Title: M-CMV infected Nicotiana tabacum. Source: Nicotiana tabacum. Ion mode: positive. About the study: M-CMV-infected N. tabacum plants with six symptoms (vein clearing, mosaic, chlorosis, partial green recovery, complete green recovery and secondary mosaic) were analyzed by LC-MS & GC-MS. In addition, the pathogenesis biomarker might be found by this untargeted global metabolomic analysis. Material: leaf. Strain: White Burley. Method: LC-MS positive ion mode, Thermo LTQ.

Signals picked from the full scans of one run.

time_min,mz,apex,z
5.14,999.4,2.4e4,-
5.14,440.5,2.3e4,-
5.14,474.4,2.0e4,-
5.14,453.4,1.9e4,-
5.14,577.3,1.6e4,-
5.15,217.1,5.5e4,-
5.15,239.3,4.4e4,-
5.15,665.0,3.8e4,1
5.15,667.1,3.0e4,-
5.15,233.3,2.8e4,-
5.15,794.4,2.5e4,-
5.15,489.4,2.1e4,-
5.15,257.1,6.5e4,-
5.15,372.3,2.7e4,-
5.15,416.3,2.6e4,-
5.15,976.8,1.8e4,-
5.15,637.0,1.7e4,-
5.15,598.8,1.7e4,-
5.15,929.9,1.4e4,-
5.15,548.0,1.3e4,-
5.16,617.5,6.8e4,1
5.16,274.6,2.9e4,-
5.16,256.4,2.2e4,-
5.16,172.2,2.2e4,-
5.16,421.3,2.0e4,-
5.16,993.6,1.4e4,-
5.16,954.7,1.3e4,-
5.17,607.7,7.2e4,1
5.17,713.1,6.3e4,1
5.17,701.6,6.0e4,-
5.17,553.6,4.4e4,1
5.17,966.8,3.9e4,-
5.17,443.3,3.0e4,1
5.17,696.4,2.6e4,-
5.17,259.3,1.6e4,-
5.17,551.8,1.6e4,-
5.17,799.0,1.3e4,-
5.17,242.2,1.3e4,-
5.17,297.3,3.4e4,-
5.17,651.6,2.4e4,-
